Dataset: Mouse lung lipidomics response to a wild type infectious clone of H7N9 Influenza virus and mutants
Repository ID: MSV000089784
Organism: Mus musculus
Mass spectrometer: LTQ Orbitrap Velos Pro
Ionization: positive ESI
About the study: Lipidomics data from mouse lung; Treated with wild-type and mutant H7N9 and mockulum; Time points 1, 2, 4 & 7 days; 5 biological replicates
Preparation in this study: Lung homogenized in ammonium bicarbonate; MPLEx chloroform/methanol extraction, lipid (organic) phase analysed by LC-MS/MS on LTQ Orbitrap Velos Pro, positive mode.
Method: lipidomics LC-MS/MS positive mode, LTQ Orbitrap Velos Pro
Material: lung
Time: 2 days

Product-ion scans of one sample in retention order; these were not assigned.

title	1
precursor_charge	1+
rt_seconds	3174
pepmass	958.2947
mass/charge | Abund %
---: | ---:
267.194 | 28
281.210 | 35
283.044 | 42
356.246 | 40
357.140 | 100
358.048 | 45
361.063 | 34
373.147 | 44
374.892 | 37
431.222 | 63
432.149 | 41
433.118 | 40
434.115 | 80
449.215 | 33
450.181 | 43
894.655 | 51
895.310 | 99
940.933 | 57
$$$$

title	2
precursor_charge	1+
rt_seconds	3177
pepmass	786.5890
mass/charge | Abund %
---: | ---:
183.988 | 100
184.993 | 22
186.006 | 6
645.544 | 9
743.506 | 11
$$$$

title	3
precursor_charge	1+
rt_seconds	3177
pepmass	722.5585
mass/charge | Abund %
---: | ---:
125.000 | 3
146.982 | 3
184.073 | 100
185.077 | 24
186.077 | 12
$$$$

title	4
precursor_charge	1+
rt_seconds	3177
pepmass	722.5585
mass/charge | Abund %
---: | ---:
184.048 | 100
185.008 | 30
186.018 | 14
359.273 | 4
362.266 | 16
364.285 | 11
598.566 | 29
704.536 | 5
$$$$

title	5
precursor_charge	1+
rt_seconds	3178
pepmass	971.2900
mass/charge | Abund %
---: | ---:
267.080 | 12
620.501 | 10
651.584 | 16
732.729 | 17
734.456 | 16
774.732 | 14
781.837 | 11
788.622 | 24
805.387 | 15
830.764 | 12
831.595 | 19
858.821 | 16
890.293 | 12
911.542 | 19
912.760 | 27
943.033 | 14
953.763 | 100
955.162 | 47
$$$$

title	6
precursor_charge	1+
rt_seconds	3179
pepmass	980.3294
mass/charge | Abund %
---: | ---:
280.945 | 44
355.172 | 65
429.230 | 72
430.222 | 50
498.567 | 29
503.173 | 45
504.241 | 40
571.522 | 24
669.437 | 34
698.301 | 24
892.811 | 27
922.574 | 29
925.729 | 30
945.658 | 24
946.458 | 24
962.824 | 43
963.856 | 100
964.738 | 47
$$$$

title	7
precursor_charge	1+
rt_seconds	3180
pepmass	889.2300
mass/charge | Abund %
---: | ---:
353.208 | 17
355.166 | 21
429.176 | 20
627.748 | 15
629.602 | 14
633.457 | 26
703.708 | 16
704.644 | 47
790.729 | 24
804.677 | 66
806.657 | 62
807.709 | 81
829.507 | 79
830.618 | 29
831.769 | 29
854.000 | 30
870.744 | 100
871.789 | 78
$$$$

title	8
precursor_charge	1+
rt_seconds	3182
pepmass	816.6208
mass/charge | Abund %
---: | ---:
184.039 | 14
631.639 | 45
675.611 | 100
757.580 | 3
758.615 | 26
773.603 | 4
798.618 | 10
$$$$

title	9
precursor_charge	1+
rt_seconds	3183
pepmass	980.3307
mass/charge | Abund %
---: | ---:
281.006 | 20
355.200 | 25
429.137 | 38
474.421 | 14
503.284 | 47
505.047 | 15
558.152 | 16
740.215 | 15
780.437 | 15
806.581 | 13
807.926 | 25
810.668 | 17
829.289 | 12
838.392 | 17
892.525 | 16
906.311 | 15
962.307 | 100
963.238 | 24
$$$$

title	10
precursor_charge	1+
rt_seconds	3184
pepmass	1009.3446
mass/charge | Abund %
---: | ---:
339.115 | 13
433.245 | 18
458.320 | 28
581.527 | 14
606.507 | 14
707.650 | 15
767.625 | 22
772.397 | 17
865.648 | 31
910.242 | 43
935.107 | 18
946.787 | 27
949.338 | 14
951.872 | 18
979.336 | 50
991.162 | 45
991.865 | 100
993.049 | 27
$$$$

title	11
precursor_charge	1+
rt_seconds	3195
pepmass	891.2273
mass/charge | Abund %
---: | ---:
635.442 | 13
706.721 | 36
720.676 | 12
780.750 | 17
803.282 | 14
804.411 | 18
806.604 | 100
809.767 | 16
827.924 | 22
830.655 | 17
831.644 | 67
832.713 | 63
835.635 | 12
845.937 | 16
855.728 | 15
872.798 | 53
873.879 | 61
875.045 | 12
$$$$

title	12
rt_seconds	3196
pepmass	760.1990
mass/charge | Abund %
---: | ---:
184.062 | 100
185.027 | 20
355.088 | 9
371.124 | 12
$$$$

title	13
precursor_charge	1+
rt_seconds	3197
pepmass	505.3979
mass/charge | Abund %
---: | ---:
184.173 | 13
223.062 | 9
281.077 | 42
282.081 | 22
283.107 | 36
343.078 | 12
407.299 | 16
417.240 | 19
431.491 | 9
442.306 | 15
445.352 | 12
446.471 | 13
460.317 | 53
469.731 | 9
486.596 | 14
487.545 | 100
488.430 | 25
489.162 | 19
$$$$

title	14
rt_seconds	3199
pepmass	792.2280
mass/charge | Abund %
---: | ---:
184.027 | 100
185.008 | 20
550.353 | 6
551.483 | 10
650.669 | 12
651.645 | 47
$$$$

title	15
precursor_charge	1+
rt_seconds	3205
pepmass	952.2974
mass/charge | Abund %
---: | ---:
250.985 | 6
266.952 | 6
281.114 | 10
297.203 | 7
325.147 | 4
341.051 | 28
355.111 | 51
371.106 | 35
429.081 | 100
445.180 | 20
503.077 | 15
577.248 | 5
608.476 | 4
650.114 | 9
806.791 | 5
872.923 | 7
889.316 | 54
934.289 | 11
$$$$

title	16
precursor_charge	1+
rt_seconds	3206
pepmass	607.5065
mass/charge | Abund %
---: | ---:
261.293 | 3
279.266 | 72
291.269 | 3
495.455 | 10
551.402 | 100
552.479 | 3
572.510 | 3
589.532 | 15
590.572 | 12
$$$$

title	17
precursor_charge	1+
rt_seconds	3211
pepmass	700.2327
mass/charge | Abund %
---: | ---:
206.998 | 6
223.007 | 14
267.015 | 4
281.064 | 5
297.056 | 4
341.099 | 4
355.089 | 44
371.102 | 93
429.091 | 23
445.125 | 100
446.038 | 3
503.168 | 3
519.118 | 16
559.675 | 5
681.740 | 3
682.582 | 8
$$$$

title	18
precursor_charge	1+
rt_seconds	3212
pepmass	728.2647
mass/charge | Abund %
---: | ---:
371.092 | 5
445.182 | 5
487.273 | 40
488.255 | 13
545.602 | 4
547.582 | 7
565.531 | 3
607.589 | 9
608.654 | 5
629.591 | 100
630.588 | 65
668.747 | 7
669.533 | 42
710.631 | 3
$$$$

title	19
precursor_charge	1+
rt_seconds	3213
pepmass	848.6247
mass/charge | Abund %
---: | ---:
184.053 | 67
476.372 | 14
478.364 | 16
552.428 | 18
566.303 | 17
609.397 | 14
639.107 | 17
651.629 | 18
663.662 | 67
707.494 | 26
767.786 | 22
785.695 | 37
788.550 | 25
789.514 | 66
790.619 | 40
803.692 | 21
830.655 | 100
831.714 | 19
$$$$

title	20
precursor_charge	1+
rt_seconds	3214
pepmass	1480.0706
mass/charge | Abund %
---: | ---:
691.466 | 15
720.529 | 15
721.613 | 85
722.717 | 51
733.356 | 16
734.802 | 18
758.529 | 27
759.712 | 40
760.705 | 100
761.768 | 48
774.760 | 17
790.734 | 33
791.626 | 20
805.736 | 13
904.943 | 11
905.880 | 16
942.693 | 11
1422.175 | 13
$$$$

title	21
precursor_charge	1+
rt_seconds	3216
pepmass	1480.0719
mass/charge | Abund %
---: | ---:
690.556 | 17
720.671 | 77
721.625 | 100
722.676 | 83
732.767 | 32
733.654 | 11
734.707 | 44
746.577 | 25
747.559 | 58
748.620 | 51
758.710 | 74
759.651 | 93
760.645 | 58
773.041 | 12
773.762 | 14
790.602 | 24
905.731 | 8
1421.266 | 27
$$$$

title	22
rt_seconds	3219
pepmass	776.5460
mass/charge | Abund %
---: | ---:
385.290 | 18
386.272 | 32
387.284 | 22
390.273 | 71
391.259 | 100
392.253 | 53
605.566 | 8
607.630 | 7
635.566 | 5
757.628 | 6
758.581 | 31
$$$$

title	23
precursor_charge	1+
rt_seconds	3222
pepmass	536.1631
mass/charge | Abund %
---: | ---:
147.066 | 6
149.045 | 71
167.056 | 16
221.085 | 15
223.064 | 11
225.043 | 7
239.095 | 7
281.052 | 83
282.052 | 12
299.062 | 100
300.063 | 14
326.966 | 11
341.019 | 12
344.977 | 33
345.977 | 5
359.029 | 17
415.037 | 36
416.038 | 8
$$$$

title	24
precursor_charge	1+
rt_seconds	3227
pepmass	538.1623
mass/charge | Abund %
---: | ---:
149.045 | 91
150.044 | 12
151.042 | 25
167.055 | 18
221.084 | 15
223.066 | 13
281.051 | 67
282.051 | 33
283.048 | 80
299.062 | 79
300.062 | 37
301.059 | 100
343.016 | 15
344.976 | 12
346.974 | 30
361.026 | 21
415.036 | 11
417.035 | 81
$$$$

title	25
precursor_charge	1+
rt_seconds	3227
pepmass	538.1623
mass/charge | Abund %
---: | ---:
281.096 | 8
282.078 | 5
283.115 | 13
505.178 | 39
521.141 | 100
521.773 | 5
$$$$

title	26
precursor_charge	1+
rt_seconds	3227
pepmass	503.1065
mass/charge | Abund %
---: | ---:
147.066 | 10
149.045 | 100
167.055 | 20
221.084 | 21
239.094 | 7
264.268 | 3
281.051 | 59
299.061 | 72
326.966 | 15
341.018 | 13
344.976 | 44
359.028 | 20
415.036 | 38
$$$$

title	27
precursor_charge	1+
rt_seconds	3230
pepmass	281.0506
mass/charge | Abund %
---: | ---:
125.108 | 34
134.153 | 35
151.014 | 33
167.199 | 25
169.183 | 46
171.195 | 39
173.129 | 45
179.175 | 26
193.122 | 19
195.154 | 22
207.265 | 28
209.188 | 24
245.219 | 100
265.163 | 69
266.024 | 48
267.076 | 53
$$$$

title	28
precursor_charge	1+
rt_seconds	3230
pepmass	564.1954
mass/charge | Abund %
---: | ---:
265.163 | 26
317.154 | 14
346.137 | 22
365.262 | 13
416.043 | 19
423.245 | 23
433.423 | 17
445.163 | 22
461.501 | 20
476.332 | 22
486.280 | 29
503.318 | 12
506.342 | 13
519.109 | 58
528.660 | 15
545.616 | 84
546.613 | 100
547.327 | 91
$$$$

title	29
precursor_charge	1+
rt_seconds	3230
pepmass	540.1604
mass/charge | Abund %
---: | ---:
149.045 | 73
150.043 | 18
151.042 | 51
281.051 | 26
282.051 | 23
283.048 | 87
284.049 | 25
285.046 | 34
299.061 | 28
300.062 | 30
301.059 | 100
302.059 | 38
303.056 | 41
346.973 | 18
348.971 | 20
417.034 | 26
418.035 | 22
419.032 | 73
$$$$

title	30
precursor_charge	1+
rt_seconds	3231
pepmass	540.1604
mass/charge | Abund %
---: | ---:
283.034 | 11
283.999 | 5
285.001 | 5
507.122 | 32
523.119 | 100
$$$$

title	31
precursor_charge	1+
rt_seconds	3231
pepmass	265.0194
mass/charge | Abund %
---: | ---:
83.119 | 9
95.116 | 8
135.123 | 8
137.057 | 15
149.093 | 11
151.095 | 14
169.019 | 8
179.026 | 9
194.206 | 7
203.166 | 8
205.236 | 14
207.261 | 17
214.225 | 8
219.248 | 26
229.166 | 8
231.193 | 8
246.210 | 20
247.217 | 100
$$$$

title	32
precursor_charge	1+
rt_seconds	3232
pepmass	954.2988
mass/charge | Abund %
---: | ---:
343.040 | 22
355.375 | 22
357.122 | 30
425.078 | 24
429.176 | 49
430.200 | 37
431.161 | 58
505.198 | 40
577.717 | 21
612.833 | 28
630.666 | 21
784.767 | 27
792.562 | 29
869.653 | 22
891.227 | 100
895.016 | 21
924.595 | 24
936.882 | 49
$$$$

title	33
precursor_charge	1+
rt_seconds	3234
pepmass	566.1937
mass/charge | Abund %
---: | ---:
177.032 | 18
239.272 | 9
251.071 | 10
310.971 | 100
362.202 | 12
385.124 | 12
389.421 | 13
425.407 | 9
489.968 | 16
494.395 | 12
503.465 | 21
520.776 | 9
521.545 | 83
547.708 | 34
548.579 | 41
549.385 | 21
550.174 | 17
557.774 | 14
$$$$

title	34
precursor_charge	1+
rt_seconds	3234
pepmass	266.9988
mass/charge | Abund %
---: | ---:
116.964 | 93
169.084 | 100
208.150 | 77
229.255 | 86
250.977 | 99
254.030 | 96
$$$$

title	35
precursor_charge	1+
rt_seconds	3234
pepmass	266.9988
mass/charge | Abund %
---: | ---:
109.132 | 5
133.129 | 6
155.158 | 7
159.155 | 5
161.106 | 8
165.053 | 5
169.063 | 9
171.015 | 5
173.181 | 4
179.185 | 5
185.141 | 10
191.115 | 8
205.185 | 15
211.210 | 47
221.220 | 17
225.253 | 25
239.199 | 5
249.223 | 100
$$$$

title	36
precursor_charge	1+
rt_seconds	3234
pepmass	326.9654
mass/charge | Abund %
---: | ---:
98.984 | 3
174.992 | 1
296.917 | 1
311.940 | 2
326.965 | 100
$$$$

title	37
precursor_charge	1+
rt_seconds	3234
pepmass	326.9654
mass/charge | Abund %
---: | ---:
163.187 | 3
175.004 | 10
213.234 | 3
239.198 | 3
250.953 | 83
267.072 | 3
281.243 | 3
291.244 | 4
309.270 | 16
326.962 | 100
$$$$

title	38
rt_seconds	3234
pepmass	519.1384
mass/charge | Abund %
---: | ---:
147.065 | 7
149.045 | 77
167.055 | 12
221.084 | 14
223.063 | 7
225.042 | 9
239.095 | 6
281.051 | 83
283.031 | 3
299.061 | 100
326.965 | 12
341.016 | 9
344.975 | 38
359.029 | 11
415.035 | 13
$$$$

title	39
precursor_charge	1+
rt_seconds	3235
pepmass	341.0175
mass/charge | Abund %
---: | ---:
139.119 | 6
149.132 | 5
151.104 | 6
265.200 | 8
267.311 | 5
281.274 | 34
282.333 | 7
283.127 | 8
295.135 | 7
296.228 | 10
299.221 | 14
305.146 | 7
307.202 | 6
322.352 | 7
323.233 | 39
324.230 | 10
324.940 | 99
326.000 | 100
$$$$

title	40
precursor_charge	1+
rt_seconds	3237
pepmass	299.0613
mass/charge | Abund %
---: | ---:
126.130 | 4
127.045 | 5
129.116 | 7
138.967 | 6
159.134 | 6
186.113 | 6
199.137 | 15
201.086 | 7
231.079 | 5
233.231 | 4
239.143 | 50
253.179 | 18
257.189 | 32
263.145 | 16
263.816 | 17
281.229 | 100
282.219 | 16
283.296 | 19
$$$$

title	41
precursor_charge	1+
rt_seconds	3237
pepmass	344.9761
mass/charge | Abund %
---: | ---:
99.079 | 11
135.091 | 11
154.156 | 11
155.173 | 9
240.175 | 17
241.102 | 17
261.130 | 17
281.214 | 22
283.251 | 15
287.147 | 18
299.144 | 59
300.210 | 86
301.257 | 10
302.921 | 61
310.021 | 20
327.359 | 100
328.299 | 57
330.007 | 17
$$$$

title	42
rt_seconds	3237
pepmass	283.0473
mass/charge | Abund %
---: | ---:
267.018 | 1
283.048 | 100
$$$$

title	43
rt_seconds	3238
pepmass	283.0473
mass/charge | Abund %
---: | ---:
95.083 | 4
109.116 | 4
113.105 | 7
133.168 | 4
139.140 | 3
153.080 | 7
165.210 | 3
199.196 | 5
209.913 | 3
223.224 | 5
227.193 | 6
241.145 | 7
247.221 | 22
247.928 | 3
265.183 | 100
267.085 | 20
$$$$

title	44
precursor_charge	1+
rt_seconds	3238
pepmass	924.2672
mass/charge | Abund %
---: | ---:
300.029 | 45
355.075 | 26
429.103 | 36
540.484 | 23
552.407 | 31
582.632 | 26
608.266 | 18
743.665 | 29
805.682 | 36
821.322 | 17
864.639 | 84
865.535 | 43
878.923 | 26
888.004 | 20
889.175 | 100
906.004 | 29
906.812 | 65
909.439 | 22
$$$$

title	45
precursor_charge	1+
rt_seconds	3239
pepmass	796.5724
mass/charge | Abund %
---: | ---:
183.974 | 47
412.266 | 5
505.266 | 3
655.546 | 22
673.584 | 10
737.589 | 3
753.524 | 100
754.243 | 5
796.563 | 4
$$$$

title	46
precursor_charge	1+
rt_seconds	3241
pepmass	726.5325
mass/charge | Abund %
---: | ---:
361.286 | 17
362.301 | 32
363.300 | 23
364.266 | 69
365.246 | 100
366.223 | 54
585.532 | 3
708.570 | 35
$$$$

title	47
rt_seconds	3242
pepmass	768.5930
mass/charge | Abund %
---: | ---:
184.005 | 100
184.997 | 24
186.002 | 8
527.363 | 8
528.456 | 5
585.505 | 11
626.635 | 4
627.582 | 76
709.486 | 65
$$$$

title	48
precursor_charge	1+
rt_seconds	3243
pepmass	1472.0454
mass/charge | Abund %
---: | ---:
706.754 | 100
748.677 | 7
766.692 | 78
769.720 | 10
782.928 | 7
791.985 | 5
792.641 | 5
838.838 | 3
870.864 | 9
889.715 | 9
949.621 | 17
1123.863 | 5
1135.726 | 6
1322.066 | 6
1406.882 | 4
$$$$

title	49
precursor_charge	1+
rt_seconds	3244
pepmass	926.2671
mass/charge | Abund %
---: | ---:
290.201 | 20
429.228 | 22
567.284 | 24
768.660 | 46
772.107 | 23
780.501 | 38
805.534 | 20
806.673 | 33
823.584 | 33
825.854 | 37
838.808 | 30
844.615 | 20
852.638 | 37
865.661 | 21
866.619 | 22
891.315 | 28
908.739 | 100
909.702 | 31
$$$$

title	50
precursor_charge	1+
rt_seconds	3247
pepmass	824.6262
mass/charge | Abund %
---: | ---:
183.986 | 46
185.037 | 8
639.611 | 11
683.710 | 7
694.408 | 3
701.668 | 3
742.620 | 4
743.824 | 7
761.690 | 4
764.654 | 4
765.613 | 26
766.605 | 100
767.654 | 4
779.667 | 3
792.662 | 3
806.685 | 24
807.749 | 8
$$$$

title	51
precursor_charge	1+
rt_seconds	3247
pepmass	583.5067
mass/charge | Abund %
---: | ---:
201.134 | 5
203.112 | 10
261.261 | 7
267.238 | 6
269.232 | 19
271.304 | 4
277.330 | 7
279.265 | 100
285.233 | 15
287.296 | 5
297.347 | 3
425.491 | 6
491.590 | 20
509.583 | 9
520.433 | 4
538.576 | 4
547.549 | 5
565.552 | 30
$$$$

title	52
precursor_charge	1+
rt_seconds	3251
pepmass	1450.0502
mass/charge | Abund %
---: | ---:
557.651 | 18
692.631 | 100
706.572 | 7
716.766 | 53
725.771 | 20
726.698 | 15
734.081 | 19
734.691 | 72
746.547 | 24
747.769 | 21
754.867 | 16
758.648 | 55
901.744 | 32
941.788 | 17
1067.699 | 33
1309.526 | 12
1391.169 | 6
1432.911 | 18
$$$$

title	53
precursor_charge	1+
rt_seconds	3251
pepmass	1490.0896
mass/charge | Abund %
---: | ---:
706.586 | 31
720.571 | 4
731.686 | 14
732.621 | 85
746.678 | 24
758.658 | 100
759.725 | 15
772.640 | 16
784.758 | 33
798.556 | 5
915.729 | 6
941.652 | 29
942.715 | 19
1431.124 | 9
$$$$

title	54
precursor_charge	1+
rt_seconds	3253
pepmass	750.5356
mass/charge | Abund %
---: | ---:
364.292 | 27
365.280 | 19
366.295 | 9
385.309 | 4
386.310 | 7
387.311 | 12
390.297 | 10
609.573 | 100
610.420 | 4
732.574 | 11
$$$$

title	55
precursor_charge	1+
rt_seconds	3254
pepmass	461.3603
mass/charge | Abund %
---: | ---:
83.085 | 6
99.070 | 33
113.126 | 5
141.052 | 60
149.013 | 11
155.134 | 49
289.119 | 100
303.073 | 76
307.177 | 36
321.197 | 29
443.357 | 13
$$$$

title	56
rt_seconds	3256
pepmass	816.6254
mass/charge | Abund %
---: | ---:
184.010 | 100
184.848 | 5
550.388 | 12
630.588 | 4
631.629 | 54
651.211 | 4
675.701 | 17
755.598 | 4
756.586 | 55
757.585 | 47
758.618 | 12
772.678 | 4
773.580 | 4
797.799 | 3
798.700 | 12
$$$$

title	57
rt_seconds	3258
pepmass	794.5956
mass/charge | Abund %
---: | ---:
184.004 | 100
184.988 | 18
185.987 | 5
611.618 | 5
653.596 | 4
735.527 | 22
$$$$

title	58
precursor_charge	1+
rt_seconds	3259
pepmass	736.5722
mass/charge | Abund %
---: | ---:
125.000 | 3
184.073 | 100
185.077 | 25
186.078 | 11
$$$$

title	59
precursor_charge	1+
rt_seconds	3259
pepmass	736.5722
mass/charge | Abund %
---: | ---:
184.016 | 100
184.978 | 31
186.005 | 11
$$$$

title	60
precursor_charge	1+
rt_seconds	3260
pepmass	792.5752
mass/charge | Abund %
---: | ---:
184.053 | 100
526.378 | 4
552.394 | 4
651.606 | 52
732.471 | 4
734.632 | 18
$$$$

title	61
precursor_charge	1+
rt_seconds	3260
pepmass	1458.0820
mass/charge | Abund %
---: | ---:
601.740 | 12
690.658 | 9
692.625 | 92
706.765 | 18
716.647 | 38
722.682 | 12
735.854 | 11
737.788 | 19
738.577 | 23
742.519 | 37
766.752 | 100
768.797 | 18
780.679 | 21
782.694 | 8
792.821 | 18
875.680 | 21
949.706 | 16
1399.237 | 15
$$$$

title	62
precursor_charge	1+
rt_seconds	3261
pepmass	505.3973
mass/charge | Abund %
---: | ---:
184.139 | 19
221.084 | 20
223.110 | 13
281.048 | 60
282.068 | 36
283.045 | 100
284.087 | 10
343.052 | 26
417.116 | 67
417.953 | 10
445.126 | 11
447.271 | 14
459.395 | 11
460.279 | 28
461.391 | 10
487.380 | 94
488.438 | 27
489.133 | 11
$$$$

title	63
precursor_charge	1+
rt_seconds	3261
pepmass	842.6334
mass/charge | Abund %
---: | ---:
184.009 | 12
655.673 | 10
656.624 | 7
657.606 | 98
659.634 | 4
701.673 | 12
757.636 | 3
782.598 | 15
783.586 | 30
784.656 | 100
824.546 | 25
825.564 | 4
$$$$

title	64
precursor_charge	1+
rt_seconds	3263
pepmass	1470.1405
mass/charge | Abund %
---: | ---:
734.640 | 65
735.633 | 100
736.622 | 52
748.637 | 10
749.629 | 15
750.637 | 8
917.755 | 3
918.671 | 5
919.646 | 5
1411.205 | 6
$$$$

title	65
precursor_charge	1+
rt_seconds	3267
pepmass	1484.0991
mass/charge | Abund %
---: | ---:
692.561 | 30
716.743 | 21
718.647 | 89
734.683 | 30
735.653 | 38
736.738 | 38
747.573 | 42
748.507 | 36
749.607 | 37
750.592 | 100
762.591 | 25
764.715 | 56
766.696 | 82
768.750 | 44
782.889 | 28
919.796 | 24
933.823 | 35
1424.800 | 27
$$$$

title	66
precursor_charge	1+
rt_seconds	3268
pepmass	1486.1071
mass/charge | Abund %
---: | ---:
718.775 | 42
719.665 | 19
720.645 | 14
732.793 | 12
735.989 | 18
744.881 | 13
750.802 | 12
751.714 | 30
752.585 | 22
766.684 | 38
768.778 | 57
769.709 | 16
782.762 | 13
859.589 | 15
885.638 | 11
1119.270 | 100
1119.997 | 13
1468.319 | 17
$$$$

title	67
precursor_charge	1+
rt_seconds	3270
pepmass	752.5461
mass/charge | Abund %
---: | ---:
184.089 | 5
361.257 | 13
362.274 | 24
363.366 | 18
364.227 | 66
365.256 | 88
366.241 | 48
387.377 | 19
388.298 | 41
389.283 | 39
390.289 | 56
391.266 | 100
392.274 | 57
583.629 | 6
611.661 | 22
624.343 | 5
693.505 | 4
734.596 | 76
$$$$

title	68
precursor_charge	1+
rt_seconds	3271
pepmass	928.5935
mass/charge | Abund %
---: | ---:
510.401 | 19
545.362 | 17
587.662 | 18
646.613 | 13
648.479 | 21
672.451 | 11
708.636 | 13
732.058 | 15
798.999 | 10
852.983 | 11
866.897 | 17
868.722 | 27
869.850 | 23
870.745 | 9
883.759 | 10
892.891 | 10
896.663 | 17
910.678 | 100
$$$$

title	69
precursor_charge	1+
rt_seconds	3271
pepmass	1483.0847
mass/charge | Abund %
---: | ---:
716.793 | 5
734.675 | 53
735.734 | 46
736.754 | 16
737.741 | 6
746.716 | 11
747.718 | 30
748.630 | 100
749.647 | 85
750.700 | 9
761.707 | 5
762.567 | 6
763.782 | 3
767.773 | 3
917.878 | 5
918.809 | 5
931.912 | 4
1424.205 | 8
$$$$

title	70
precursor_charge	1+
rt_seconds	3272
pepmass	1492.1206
mass/charge | Abund %
---: | ---:
573.589 | 3
574.596 | 4
697.649 | 5
698.557 | 6
734.654 | 78
748.727 | 15
749.728 | 4
756.618 | 18
757.654 | 35
758.643 | 100
759.614 | 3
772.655 | 13
917.729 | 6
941.818 | 5
1433.134 | 5
$$$$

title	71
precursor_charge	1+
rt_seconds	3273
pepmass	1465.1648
mass/charge | Abund %
---: | ---:
731.664 | 56
734.651 | 72
748.711 | 8
917.677 | 100
$$$$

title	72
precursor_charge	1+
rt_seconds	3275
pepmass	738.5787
mass/charge | Abund %
---: | ---:
125.000 | 4
184.073 | 100
185.077 | 45
186.077 | 49
187.081 | 12
$$$$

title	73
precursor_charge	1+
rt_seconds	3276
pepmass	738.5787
mass/charge | Abund %
---: | ---:
184.005 | 100
184.996 | 54
185.987 | 62
187.034 | 15
187.973 | 4
679.511 | 18
695.445 | 3
$$$$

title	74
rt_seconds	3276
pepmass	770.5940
mass/charge | Abund %
---: | ---:
184.032 | 100
185.012 | 29
186.021 | 10
629.595 | 9
647.480 | 3
711.575 | 10
727.562 | 28
$$$$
